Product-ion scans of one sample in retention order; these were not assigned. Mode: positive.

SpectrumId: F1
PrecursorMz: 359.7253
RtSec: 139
mz: [105.0336, 106.0350, 116.0490, 127.0385, 133.0324, 138.0925, 139.0399, 163.0743, 164.0763, 166.0930, 170.0571, 194.9932, 213.1539, 214.1600, 222.0729, 223.1378, 225.0844, 229.0298, 240.0575, 241.0782, 265.0192, 305.1539, 311.2155, 331.1956, 340.1086, 341.1845, 343.1531, 343.2308, 345.1303, 348.1413, 357.1764, 358.1006, 358.2034, 359.7261]
intensity: [35, 6, 6, 5, 6, 6, 6, 100, 27, 5, 6, 5, 15, 5, 6, 6, 5, 6, 6, 5, 6, 9, 5, 5, 5, 11, 17, 10, 5, 5, 7, 5, 10, 20]

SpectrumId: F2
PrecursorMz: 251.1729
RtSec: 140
mz: [105.0299, 107.0879, 115.0530, 115.0829, 121.0627, 121.1148, 122.0641, 123.0810, 123.1207, 124.9096, 125.0611, 129.1016, 130.0453, 130.0816, 131.0858, 137.0919, 138.0899, 139.0932, 140.0713, 143.0851, 148.0673, 159.1139, 167.0603, 169.0888, 178.0567, 191.0653, 226.7967, 231.1408, 233.0846, 233.1215, 233.1561, 234.1096, 239.0665, 245.0222, 249.1108, 251.1732]
intensity: [8, 11, 10, 9, 69, 9, 14, 10, 9, 8, 9, 9, 10, 11, 9, 9, 100, 19, 8, 8, 8, 9, 9, 10, 9, 8, 9, 10, 8, 18, 8, 20, 8, 10, 14, 99]

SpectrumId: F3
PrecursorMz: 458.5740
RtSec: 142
mz: [104.0524, 105.0322, 114.1039, 120.0790, 154.0587, 169.1328, 181.1164, 189.0945, 233.0733, 250.8088, 251.1261, 279.1383, 297.1451, 307.1528, 313.1581, 328.7038, 342.0951, 359.1212, 359.2196, 377.1329, 386.2296, 386.4740, 386.7299, 410.1659, 438.2031, 450.8368, 452.4889, 456.2692, 456.8342, 456.9786]
intensity: [30, 37, 30, 46, 30, 32, 34, 33, 33, 30, 100, 32, 33, 30, 33, 30, 30, 47, 34, 32, 37, 30, 32, 32, 34, 29, 49, 56, 34, 33]

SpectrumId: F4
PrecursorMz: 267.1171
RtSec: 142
mz: [95.0837, 99.0417, 99.0817, 101.0546, 103.0469, 133.0645, 136.0905, 137.0617, 145.0994, 147.0723, 157.1115, 160.0834, 165.0514, 167.1066, 171.0412, 172.0255, 179.0610, 183.0362, 185.0857, 191.1028, 195.0571, 203.9728, 209.1184, 211.0322, 217.0794, 221.0283, 221.1081, 223.0428, 225.1053, 233.1159, 233.1432, 249.1476, 253.0683, 265.1030, 265.1384, 267.1187]
intensity: [5, 4, 4, 4, 4, 4, 4, 4, 4, 4, 4, 4, 5, 4, 5, 5, 4, 5, 5, 6, 4, 4, 15, 4, 4, 4, 4, 4, 7, 5, 4, 11, 4, 9, 16, 100]

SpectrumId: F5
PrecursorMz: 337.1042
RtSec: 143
mz: [105.0689, 119.0690, 120.0794, 121.0798, 129.0994, 141.0921, 153.0167, 159.0688, 163.0452, 166.0520, 167.0347, 186.1263, 187.0972, 191.1190, 194.1308, 201.0699, 204.9878, 209.0756, 214.0902, 217.8212, 219.1142, 223.0399, 231.0835, 236.0727, 237.1308, 241.1091, 260.1128, 261.1078, 265.1454, 266.1046, 279.0330, 296.2104, 328.6606, 335.1452, 335.1924, 337.1030]
intensity: [4, 3, 14, 3, 5, 3, 4, 3, 3, 3, 3, 4, 4, 3, 3, 4, 3, 3, 3, 4, 3, 3, 3, 3, 3, 3, 3, 3, 3, 3, 4, 3, 3, 4, 4, 100]

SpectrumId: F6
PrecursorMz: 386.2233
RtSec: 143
mz: [95.0860, 96.0867, 123.0784, 135.1141, 137.1316, 149.0936, 163.0584, 163.1104, 163.1442, 179.1389, 180.1428, 185.0862, 187.1040, 189.1233, 199.0925, 207.1371, 208.1374, 209.0797, 211.1304, 225.1459, 265.0807, 269.1261, 291.0797, 291.1068, 305.1357, 368.8394, 369.1831, 374.7468, 378.7292, 381.7183, 382.1923, 383.3242, 383.8070, 384.1584, 384.2030, 386.2201]
intensity: [6, 4, 6, 6, 4, 11, 10, 4, 4, 4, 5, 4, 5, 11, 6, 100, 17, 7, 4, 37, 5, 4, 5, 5, 5, 4, 5, 4, 4, 5, 5, 4, 5, 4, 4, 12]

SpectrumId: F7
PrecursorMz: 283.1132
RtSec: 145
mz: [100.0796, 111.0452, 121.0557, 125.0917, 130.0786, 133.0678, 136.0776, 153.1335, 160.0909, 162.0692, 163.0694, 165.0858, 167.1000, 169.0871, 177.1558, 179.0769, 189.1382, 196.0681, 196.0885, 207.1378, 209.1182, 211.0976, 230.1624, 236.1673, 237.1154, 249.1145, 249.1502, 259.2124, 264.0998, 265.1097, 265.1410, 266.1445, 267.0490, 281.0965, 281.1344, 283.1141]
intensity: [2, 2, 2, 2, 2, 2, 2, 2, 2, 1, 2, 1, 1, 2, 2, 3, 2, 3, 2, 2, 2, 3, 2, 2, 2, 3, 2, 2, 2, 2, 5, 2, 2, 3, 14, 100]

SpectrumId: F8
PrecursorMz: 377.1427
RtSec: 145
mz: [105.0729, 118.0599, 120.0777, 129.0564, 133.0782, 135.0441, 136.0603, 145.0759, 147.1108, 153.0707, 159.0963, 166.0869, 167.0680, 168.0511, 170.0493, 170.0700, 170.1167, 172.0878, 179.0711, 181.0771, 184.0678, 187.1393, 198.0674, 200.0674, 207.0634, 243.0842, 253.0872, 261.1518, 272.1742, 301.8140, 305.1841, 330.7253, 351.1561, 363.1415, 371.1528, 377.1436]
intensity: [8, 6, 11, 6, 6, 10, 6, 11, 7, 10, 7, 11, 6, 6, 7, 7, 6, 14, 6, 6, 7, 6, 17, 6, 14, 22, 6, 10, 10, 7, 7, 7, 6, 6, 6, 100]

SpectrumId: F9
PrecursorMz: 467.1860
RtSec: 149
mz: [95.0604, 122.0948, 124.9980, 127.0384, 129.1003, 132.0413, 137.0588, 140.9952, 145.0514, 154.0907, 162.9893, 183.1088, 185.0888, 185.1294, 198.1709, 202.1199, 209.0755, 211.0725, 241.0936, 259.0812, 276.0552, 316.0284, 323.1189, 323.1868, 385.1245, 385.2220, 389.7266, 401.6700, 412.2057, 444.6902, 459.0677, 459.1870, 459.2168, 464.6821, 465.6555, 467.1877]
intensity: [3, 3, 3, 3, 3, 3, 3, 3, 3, 4, 3, 3, 3, 3, 3, 3, 3, 3, 3, 3, 3, 3, 3, 3, 3, 3, 3, 3, 3, 4, 4, 3, 3, 3, 4, 100]

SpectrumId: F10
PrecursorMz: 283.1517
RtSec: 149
mz: [91.0541, 93.0723, 95.0487, 98.9737, 99.0400, 105.0308, 107.0847, 113.0592, 113.0930, 120.0808, 121.0994, 131.1153, 132.0778, 139.0753, 142.0950, 144.0641, 145.0418, 147.0480, 155.0993, 165.0976, 178.0407, 183.1114, 187.1175, 190.0717, 204.1004, 207.0975, 209.9676, 225.1153, 236.0847, 240.0850, 263.7388, 265.1397, 266.0784, 266.1421, 281.1342, 283.1499]
intensity: [4, 4, 5, 4, 4, 6, 3, 3, 4, 4, 3, 8, 4, 3, 3, 4, 4, 3, 4, 3, 6, 4, 4, 4, 4, 4, 3, 4, 4, 4, 4, 32, 4, 5, 40, 100]

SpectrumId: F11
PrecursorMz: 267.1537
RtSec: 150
mz: [108.0446, 117.0685, 119.0855, 119.1166, 123.1228, 135.0811, 143.0952, 149.0996, 159.1213, 162.0995, 163.0679, 163.1060, 163.1466, 169.0500, 173.0961, 177.1214, 182.0905, 193.0822, 201.1346, 205.0847, 207.1028, 209.0783, 211.1013, 219.0993, 220.1103, 221.1552, 223.1306, 226.0636, 229.0658, 235.1326, 237.1123, 249.1118, 251.1261, 265.1023, 265.1392, 267.1555]
intensity: [4, 4, 6, 4, 4, 5, 4, 4, 4, 4, 4, 4, 4, 4, 4, 4, 5, 5, 4, 5, 4, 4, 6, 4, 4, 5, 4, 4, 4, 5, 4, 5, 6, 8, 19, 100]

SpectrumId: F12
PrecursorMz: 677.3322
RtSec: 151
mz: [102.0563, 136.0742, 159.0737, 163.0665, 181.0420, 193.0628, 213.1166, 246.1102, 272.1251, 316.0849, 319.1769, 335.2172, 337.1023, 338.1079, 351.1426, 365.1335, 366.1375, 367.1446, 389.1771, 406.1530, 446.2552, 456.1330, 521.2679, 535.3149, 554.1725, 559.6526, 562.0397, 565.8452, 587.7274, 589.2997, 610.3144, 632.8020, 648.5530, 674.4103, 674.8699, 677.3335]
intensity: [5, 5, 5, 7, 5, 6, 7, 7, 6, 5, 5, 5, 65, 10, 6, 100, 34, 10, 5, 5, 5, 5, 6, 7, 6, 6, 5, 6, 5, 5, 6, 6, 6, 7, 6, 47]

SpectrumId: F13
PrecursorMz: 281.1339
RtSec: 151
mz: [91.0541, 109.0285, 112.1204, 124.9896, 144.0618, 149.0253, 149.0923, 153.0903, 157.0814, 159.1138, 163.1441, 173.0569, 173.0935, 189.0917, 193.1706, 199.0899, 204.0749, 214.1308, 217.1173, 218.1292, 232.0787, 236.9868, 237.0663, 237.1123, 238.0837, 239.0388, 242.1194, 247.1317, 250.1636, 265.1031, 265.1409, 266.1408, 273.1296, 279.1263, 279.1656, 281.1355]
intensity: [11, 11, 12, 11, 10, 10, 10, 10, 9, 11, 9, 10, 10, 10, 10, 9, 10, 11, 10, 11, 12, 11, 10, 10, 11, 11, 10, 10, 11, 15, 55, 15, 12, 15, 14, 100]

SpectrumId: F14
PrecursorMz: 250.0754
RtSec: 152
mz: [98.9751, 99.0816, 107.0466, 110.9823, 111.1164, 112.9895, 124.9940, 127.0384, 133.1015, 138.1041, 143.0423, 149.0583, 171.1165, 173.0596, 173.1291, 175.0136, 184.0552, 185.0407, 188.0733, 189.0972, 189.1655, 191.1505, 193.0584, 195.0542, 203.0396, 209.1003, 215.0201, 215.1233, 217.1364, 217.1584, 219.0193, 221.1139, 235.1387, 240.0666, 248.0988, 250.0753]
intensity: [23, 8, 8, 8, 9, 9, 9, 8, 16, 8, 8, 9, 10, 10, 11, 10, 17, 10, 10, 11, 8, 9, 27, 9, 8, 8, 11, 13, 18, 9, 9, 11, 9, 10, 12, 100]

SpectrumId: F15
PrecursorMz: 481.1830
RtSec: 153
mz: [120.0815, 122.0336, 137.0583, 138.0601, 151.0409, 165.0700, 167.0713, 179.0769, 181.0632, 193.0620, 194.0690, 196.0485, 210.0661, 211.0693, 222.0626, 223.0732, 224.0790, 237.0911, 249.0914, 254.0890, 265.0843, 283.1541, 285.1100, 286.1103, 297.1137, 298.1129, 309.1088, 315.1207, 316.1230, 337.0988, 338.1137, 421.1640, 433.1542, 451.1635, 463.1722, 479.3044]
intensity: [6, 17, 100, 14, 5, 5, 6, 5, 5, 7, 12, 5, 6, 6, 6, 7, 6, 5, 5, 7, 17, 5, 15, 6, 19, 6, 5, 72, 29, 14, 5, 6, 6, 6, 6, 6]

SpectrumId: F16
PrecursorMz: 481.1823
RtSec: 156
mz: [122.0346, 137.0576, 138.0620, 161.0556, 182.0798, 183.0872, 187.0848, 197.1255, 209.0859, 211.0782, 222.0674, 224.0831, 225.0911, 226.1503, 227.0682, 237.0922, 242.0885, 244.0878, 269.0835, 283.1443, 285.0786, 286.1157, 294.1402, 297.1093, 298.1074, 307.1129, 309.1309, 310.1209, 315.1212, 316.1197, 327.1249, 375.2316, 393.1288, 421.1563, 436.2930, 441.1366]
intensity: [18, 100, 11, 8, 6, 6, 7, 6, 8, 6, 9, 9, 17, 6, 10, 8, 9, 9, 6, 7, 8, 7, 8, 20, 7, 11, 8, 11, 34, 6, 9, 7, 9, 10, 7, 6]

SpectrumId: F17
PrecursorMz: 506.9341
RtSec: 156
mz: [98.1005, 110.0703, 156.0752, 167.0679, 197.0753, 197.1255, 224.1039, 234.0881, 239.1268, 249.0777, 264.1151, 265.0989, 265.1374, 277.1109, 281.1399, 297.1636, 311.1381, 315.1261, 321.1633, 337.1026, 350.2289, 365.1366, 365.2700, 393.7559, 401.8013, 403.7205, 461.7124, 461.9987, 463.2305, 493.1628, 500.6588, 504.2621, 504.4384, 504.5634, 505.2841, 506.9311]
intensity: [25, 35, 100, 38, 29, 33, 40, 26, 27, 28, 30, 32, 25, 32, 29, 32, 31, 28, 25, 47, 30, 27, 29, 28, 30, 27, 26, 27, 26, 31, 26, 32, 25, 25, 51, 59]

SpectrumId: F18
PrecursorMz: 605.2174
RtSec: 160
mz: [120.0802, 129.0721, 131.0812, 154.1228, 160.1160, 169.0991, 181.0506, 188.0815, 200.1433, 211.0724, 231.0972, 237.0811, 249.1119, 250.1169, 251.1179, 256.0817, 263.1402, 265.1353, 267.1525, 269.1259, 279.1325, 297.1476, 365.1334, 372.1877, 403.2177, 443.2271, 461.1914, 472.8261, 481.2895, 538.0555, 602.2051, 602.7226, 603.2135, 603.3304, 603.7123, 605.2196]
intensity: [5, 3, 5, 3, 3, 3, 5, 4, 3, 4, 5, 4, 13, 11, 6, 3, 3, 7, 6, 4, 7, 5, 12, 4, 3, 7, 3, 3, 4, 3, 20, 18, 11, 12, 6, 100]

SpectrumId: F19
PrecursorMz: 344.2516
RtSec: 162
mz: [104.0442, 105.0324, 106.0352, 116.0703, 125.0318, 125.0585, 132.1005, 151.0358, 153.0509, 163.0736, 164.0763, 174.9688, 175.0355, 181.0483, 183.1481, 185.1634, 186.0475, 186.1659, 187.0413, 199.0591, 209.1399, 211.1440, 213.1579, 214.1609, 231.1702, 232.1715, 233.1460, 245.1826, 275.0913, 281.1790, 290.0951, 293.1721, 305.7122, 327.1590, 342.1861, 342.2357]
intensity: [2, 35, 3, 2, 2, 2, 8, 2, 3, 100, 13, 2, 3, 21, 5, 65, 2, 8, 2, 4, 2, 3, 68, 7, 25, 4, 3, 4, 4, 3, 2, 2, 2, 3, 3, 2]

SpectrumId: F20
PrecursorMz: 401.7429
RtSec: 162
mz: [113.0702, 120.0869, 123.0434, 129.1015, 130.0629, 132.0824, 139.0495, 147.0721, 150.0820, 154.0586, 163.0730, 173.1301, 186.1205, 201.0979, 217.1350, 221.1205, 233.1612, 239.0818, 243.1276, 266.1500, 267.1432, 275.1309, 286.1952, 316.1060, 327.1841, 329.1434, 347.1105, 379.6852, 380.2200, 382.1958, 385.2364, 393.7065, 394.2104, 394.7022, 399.1967, 401.7441]
intensity: [44, 7, 8, 9, 11, 7, 8, 6, 7, 7, 8, 9, 8, 7, 9, 11, 8, 11, 10, 10, 12, 6, 9, 7, 6, 7, 7, 7, 7, 7, 8, 18, 10, 16, 11, 100]

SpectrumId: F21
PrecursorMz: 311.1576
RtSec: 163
mz: [108.0157, 119.0602, 119.0862, 127.0764, 131.0880, 135.0430, 141.0589, 149.0620, 151.0367, 152.0429, 169.0525, 172.1010, 178.0752, 189.0616, 211.0725, 215.0860, 217.1337, 231.0782, 237.0928, 244.0017, 247.1146, 249.0918, 251.1367, 252.1426, 253.1175, 259.1103, 277.1169, 279.1224, 290.0796, 293.1466, 294.1499, 295.1324, 309.1302, 309.1649, 309.2053, 311.1567]
intensity: [3, 3, 6, 3, 3, 6, 4, 6, 11, 3, 3, 3, 4, 4, 4, 4, 4, 4, 5, 3, 3, 3, 8, 3, 6, 3, 10, 3, 3, 35, 10, 6, 4, 14, 5, 100]

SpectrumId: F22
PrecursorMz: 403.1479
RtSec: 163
mz: [83.0138, 113.0704, 114.0751, 115.0521, 121.0621, 126.9801, 129.1015, 133.0977, 138.0867, 149.9748, 153.0903, 163.0715, 167.0699, 168.0665, 169.1017, 178.0873, 183.1033, 185.1275, 187.1011, 189.0441, 191.1449, 201.0669, 208.0934, 211.1417, 217.0470, 236.0878, 237.1105, 245.1606, 302.0834, 350.2475, 369.1387, 383.1759, 393.1998, 393.7158, 400.1851, 401.2191]
intensity: [11, 100, 11, 15, 27, 10, 11, 11, 11, 10, 12, 28, 10, 10, 11, 14, 11, 11, 10, 15, 11, 10, 10, 10, 14, 14, 17, 16, 12, 11, 18, 12, 11, 11, 25, 24]

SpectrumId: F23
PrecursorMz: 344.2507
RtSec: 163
mz: [97.0233, 105.0336, 106.0347, 117.0658, 119.0862, 125.0940, 138.0905, 140.0442, 143.1040, 145.0490, 155.0760, 155.1125, 163.0736, 164.0761, 169.0939, 181.0473, 182.0491, 183.1483, 185.1634, 190.0470, 199.1778, 209.1531, 213.1576, 214.1606, 227.0396, 227.1758, 239.1294, 245.1077, 245.1833, 248.1425, 253.1250, 269.0867, 271.0929, 287.0939, 327.0728, 327.1851]
intensity: [6, 44, 11, 5, 5, 6, 5, 11, 5, 5, 6, 5, 100, 20, 6, 46, 5, 8, 37, 6, 11, 7, 34, 5, 5, 6, 8, 5, 12, 5, 5, 5, 5, 5, 7, 6]

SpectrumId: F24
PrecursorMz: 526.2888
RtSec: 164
mz: [120.0798, 121.0651, 129.0633, 130.0498, 130.1065, 152.0417, 181.0472, 192.0641, 193.1263, 197.1729, 215.0190, 246.1048, 253.0917, 259.1579, 265.1041, 267.1582, 268.1080, 279.1257, 281.1330, 282.1371, 283.1444, 295.1469, 297.1622, 301.1214, 304.0874, 337.1014, 338.1078, 347.1512, 355.1237, 390.2446, 470.2701, 508.9225, 519.7121, 521.7946, 524.3425, 526.2910]
intensity: [12, 9, 7, 7, 7, 8, 11, 7, 7, 7, 8, 7, 7, 7, 11, 7, 7, 7, 33, 11, 12, 7, 7, 7, 7, 8, 9, 7, 7, 7, 7, 7, 7, 7, 8, 100]

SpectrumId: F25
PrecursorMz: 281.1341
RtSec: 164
mz: [109.0243, 127.0793, 128.0555, 135.0695, 139.0334, 139.1129, 143.0898, 147.0311, 149.0170, 151.0700, 165.0864, 167.1160, 174.0994, 175.1503, 179.1023, 182.9957, 193.0296, 201.0972, 208.1422, 209.0639, 219.0875, 219.1375, 221.1168, 225.1074, 231.2616, 233.0701, 237.2163, 239.1354, 244.1624, 247.1395, 251.1263, 263.0934, 263.1386, 265.1436, 279.1170, 281.1345]
intensity: [5, 6, 5, 5, 11, 8, 5, 6, 8, 7, 14, 5, 5, 5, 5, 5, 5, 5, 6, 8, 5, 6, 5, 7, 5, 5, 5, 5, 5, 8, 5, 5, 6, 7, 15, 100]

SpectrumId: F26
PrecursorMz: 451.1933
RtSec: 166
mz: [120.0737, 121.0638, 123.0422, 129.0721, 140.0465, 147.0421, 147.0805, 157.0618, 167.0688, 175.0728, 176.0766, 179.0651, 181.0861, 193.0864, 205.0848, 209.1127, 225.0885, 229.1031, 265.1429, 279.1687, 304.1219, 327.1120, 329.1328, 330.1353, 341.1330, 343.1009, 343.1360, 345.1413, 346.1358, 347.1459, 348.1527, 357.1442, 385.1662, 421.1810, 422.1849, 449.2437]
intensity: [6, 9, 9, 8, 11, 17, 11, 5, 17, 19, 6, 5, 7, 8, 11, 6, 5, 9, 9, 7, 5, 6, 17, 6, 6, 8, 6, 9, 6, 100, 21, 6, 5, 73, 12, 5]

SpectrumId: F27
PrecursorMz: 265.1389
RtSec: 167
mz: [91.0597, 93.0684, 107.0835, 109.0304, 109.0720, 115.0514, 121.0665, 123.0830, 129.0511, 145.0984, 147.0768, 149.0949, 163.0728, 167.0575, 175.0739, 181.1124, 183.0978, 189.1256, 190.0742, 191.1090, 195.1146, 205.0415, 205.0815, 217.0439, 219.0167, 219.0461, 231.1277, 245.0764, 249.1083, 249.1469, 250.1759, 251.8896, 254.0734, 254.1317, 263.1076, 265.1393]
intensity: [9, 14, 7, 8, 8, 14, 9, 9, 9, 8, 7, 8, 8, 8, 12, 8, 8, 7, 7, 12, 8, 10, 9, 8, 7, 7, 14, 8, 15, 12, 8, 11, 9, 8, 8, 100]

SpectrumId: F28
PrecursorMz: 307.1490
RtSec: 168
mz: [113.0697, 126.0654, 128.0487, 135.0786, 151.0333, 151.1115, 155.1078, 157.0863, 167.0605, 168.9852, 169.0860, 181.0475, 182.0528, 183.1005, 185.1319, 187.0820, 188.0648, 189.0697, 207.1336, 211.0232, 211.9715, 213.1542, 224.0978, 225.0840, 231.1375, 251.1233, 252.9984, 253.1713, 257.0592, 257.1198, 274.1851, 289.1411, 289.1771, 291.1553, 305.1345, 307.1487]
intensity: [6, 7, 6, 6, 7, 6, 6, 7, 6, 6, 7, 10, 6, 7, 6, 6, 7, 6, 7, 6, 7, 6, 6, 6, 7, 7, 6, 7, 7, 7, 7, 11, 7, 10, 7, 100]

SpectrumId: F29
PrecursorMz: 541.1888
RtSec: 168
mz: [117.0727, 120.0768, 121.0599, 143.0802, 143.1040, 150.1160, 153.0558, 169.1300, 181.0482, 182.0533, 183.0602, 187.1310, 199.0587, 219.1067, 224.1038, 241.0704, 262.1042, 271.0762, 281.1325, 283.1514, 289.1047, 291.0351, 295.1106, 302.6952, 307.1197, 325.0945, 331.1541, 343.0983, 343.1491, 452.6997, 467.2352, 480.4651, 494.0146, 532.8151, 538.6548, 539.3167]
intensity: [11, 7, 7, 7, 7, 7, 14, 7, 100, 15, 7, 7, 13, 7, 7, 12, 7, 10, 21, 32, 13, 8, 10, 11, 10, 15, 19, 23, 8, 7, 7, 7, 7, 7, 8, 9]

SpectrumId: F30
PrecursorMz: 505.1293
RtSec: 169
mz: [120.0792, 121.0993, 133.1038, 136.0845, 138.0894, 151.1094, 163.0764, 165.1269, 173.1353, 182.0495, 185.1256, 185.1644, 191.1431, 193.1481, 201.0494, 209.1520, 210.1563, 211.0809, 246.0641, 247.0898, 258.1729, 265.1034, 283.1492, 310.1287, 330.1540, 333.0866, 365.0988, 371.2014, 435.9704, 436.7138, 440.8910, 447.6967, 456.8208, 487.1120, 497.3188, 505.1284]
intensity: [6, 6, 11, 5, 4, 6, 5, 6, 4, 6, 5, 4, 12, 4, 4, 24, 6, 4, 5, 4, 4, 9, 7, 4, 4, 4, 4, 9, 4, 4, 4, 4, 4, 4, 4, 100]

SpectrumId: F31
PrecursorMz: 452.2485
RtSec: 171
mz: [120.0803, 127.0349, 130.0815, 148.0696, 171.1119, 181.0481, 183.1460, 185.1617, 209.0777, 210.1475, 211.1434, 217.0951, 225.0782, 225.1040, 226.1163, 227.0932, 235.0746, 235.1053, 251.1196, 255.0963, 261.1519, 263.1019, 267.1533, 268.1642, 274.2097, 318.1770, 321.2002, 326.1313, 376.1866, 377.1873, 414.2317, 428.8885, 435.1242, 449.2210, 450.2971, 452.2480]
intensity: [33, 8, 8, 8, 9, 11, 17, 6, 8, 8, 13, 8, 10, 7, 6, 8, 7, 15, 7, 7, 8, 20, 6, 8, 7, 20, 10, 6, 12, 7, 8, 7, 8, 8, 10, 100]

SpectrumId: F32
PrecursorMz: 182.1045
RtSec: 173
mz: [107.0692, 113.0268, 129.0214, 131.0358, 147.0341, 154.0740, 163.0275, 163.1315, 164.1343, 175.0609, 182.1049]
intensity: [11, 2, 3, 3, 2, 7, 3, 100, 11, 2, 86]

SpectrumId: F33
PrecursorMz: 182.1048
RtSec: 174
mz: [100.9903, 107.0688, 111.0086, 113.0268, 129.0215, 131.0356, 145.1226, 154.0744, 157.0514, 163.0254, 163.1317, 164.1342, 175.0620, 182.1053]
intensity: [3, 18, 2, 3, 2, 3, 2, 7, 3, 4, 100, 6, 2, 70]

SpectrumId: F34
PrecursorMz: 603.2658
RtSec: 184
mz: [110.0710, 133.0966, 134.0340, 159.1088, 167.0705, 193.0877, 197.0536, 209.0774, 212.0952, 213.0885, 225.1519, 245.0651, 255.0848, 263.0806, 265.1029, 265.1397, 267.1140, 272.1398, 283.1436, 283.1728, 291.1156, 307.1550, 331.1185, 359.1817, 361.1232, 363.8882, 365.1320, 383.8925, 395.1957, 415.1683, 431.7467, 511.2531, 539.0752, 540.1605, 591.2271, 601.2643]
intensity: [52, 46, 45, 48, 71, 46, 46, 50, 57, 73, 45, 100, 64, 71, 63, 45, 57, 45, 61, 64, 71, 75, 98, 50, 55, 59, 80, 48, 48, 61, 46, 46, 46, 48, 46, 66]

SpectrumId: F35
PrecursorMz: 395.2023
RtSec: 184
mz: [105.0729, 120.0796, 133.0667, 138.0643, 166.1671, 177.0924, 178.0932, 179.0688, 187.0249, 191.1064, 195.1253, 196.0730, 211.0637, 217.0963, 221.8535, 228.1801, 235.1355, 247.0589, 249.0766, 250.1163, 253.1460, 259.1258, 261.1603, 270.1051, 271.2041, 289.1423, 294.1265, 312.1612, 313.7139, 335.2346, 375.1409, 379.2474, 392.2147, 393.1465, 393.1826, 395.2032]
intensity: [6, 9, 5, 5, 6, 14, 7, 6, 5, 10, 8, 6, 6, 5, 6, 6, 6, 5, 5, 5, 8, 7, 8, 8, 6, 6, 5, 6, 6, 6, 9, 10, 6, 9, 9, 100]

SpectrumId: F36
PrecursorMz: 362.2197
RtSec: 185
mz: [105.0316, 106.0354, 116.0682, 124.0843, 127.1146, 133.0842, 146.0914, 151.0778, 155.0966, 162.9841, 163.0741, 163.1542, 164.0780, 176.0962, 177.1110, 190.1128, 199.1226, 221.1371, 234.1428, 240.0789, 243.1486, 244.1516, 265.1610, 284.1265, 287.1816, 309.1615, 309.2047, 325.1603, 327.2158, 340.2033, 343.1542, 347.1690, 351.1960, 353.2160, 354.6519, 362.2207]
intensity: [26, 6, 6, 6, 6, 54, 6, 7, 19, 5, 100, 6, 16, 8, 22, 6, 30, 28, 6, 5, 25, 5, 15, 6, 6, 6, 9, 8, 8, 10, 18, 11, 6, 8, 6, 27]

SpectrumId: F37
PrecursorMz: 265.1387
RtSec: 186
mz: [99.0480, 108.0756, 115.0508, 119.0862, 123.0809, 125.0599, 129.0699, 133.0621, 133.0988, 134.0685, 135.0787, 147.0746, 154.0463, 159.1063, 163.1147, 171.0697, 173.0961, 179.0795, 179.0997, 181.1259, 185.0411, 191.1038, 197.1171, 203.0650, 205.0802, 209.1173, 210.0511, 213.1324, 218.0675, 229.1389, 231.1373, 239.0818, 240.8373, 249.1455, 263.1274, 265.1401]
intensity: [2, 2, 3, 2, 2, 3, 2, 2, 2, 2, 4, 2, 2, 2, 2, 2, 3, 2, 2, 2, 4, 2, 2, 2, 3, 7, 4, 2, 2, 5, 3, 2, 2, 4, 4, 100]

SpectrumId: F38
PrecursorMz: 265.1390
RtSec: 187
mz: [95.0856, 105.0648, 107.0509, 124.0512, 133.0301, 135.0765, 139.0698, 149.0940, 153.0928, 155.1071, 172.0776, 173.0560, 173.0951, 181.0511, 185.1197, 189.1273, 201.0924, 202.1397, 207.1360, 209.1142, 213.1264, 217.0809, 227.0542, 228.1671, 229.1414, 243.1229, 244.0569, 246.1383, 247.0852, 249.0509, 249.1104, 249.1440, 250.1543, 261.1012, 263.1219, 265.1406]
intensity: [3, 3, 3, 3, 4, 3, 5, 5, 4, 7, 4, 5, 3, 3, 7, 5, 4, 4, 8, 18, 5, 3, 3, 4, 7, 5, 3, 5, 3, 4, 6, 14, 5, 3, 11, 100]

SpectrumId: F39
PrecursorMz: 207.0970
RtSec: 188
mz: [95.0855, 98.0394, 99.0420, 105.0321, 107.0855, 109.1011, 111.0452, 116.0545, 119.0841, 121.0635, 121.0988, 123.0797, 127.0854, 137.0912, 138.0591, 147.0740, 149.1001, 151.1050, 153.0932, 157.0316, 160.9750, 163.1110, 164.1092, 165.0874, 169.1120, 173.0961, 174.0910, 180.0759, 181.0537, 189.0397, 189.0877, 190.1012, 191.1428, 192.0668, 199.1825, 207.0979]
intensity: [9, 6, 10, 12, 8, 6, 6, 6, 7, 6, 9, 6, 8, 7, 8, 12, 6, 22, 7, 6, 6, 12, 7, 6, 6, 20, 7, 6, 6, 6, 7, 6, 8, 10, 7, 100]

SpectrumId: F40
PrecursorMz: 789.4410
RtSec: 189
mz: [121.0653, 121.1023, 123.0809, 133.0619, 159.1151, 163.0349, 164.0367, 166.1236, 171.0820, 185.0993, 230.1564, 242.1442, 285.0898, 297.1474, 313.1604, 315.1555, 337.2180, 379.1431, 381.1783, 421.1828, 545.3064, 563.2943, 645.9987, 691.3943, 706.4900, 714.4048, 715.7469, 726.3977, 743.6243, 759.3698, 782.2266, 785.4767, 785.5196, 785.6501, 786.4981, 789.4438]
intensity: [4, 5, 5, 6, 8, 5, 5, 5, 7, 5, 6, 5, 4, 9, 6, 11, 5, 5, 6, 4, 4, 5, 5, 4, 5, 4, 6, 5, 4, 4, 5, 6, 4, 4, 6, 100]

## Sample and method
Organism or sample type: Homo sapiens
MS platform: maXis
Material: skin swab
Data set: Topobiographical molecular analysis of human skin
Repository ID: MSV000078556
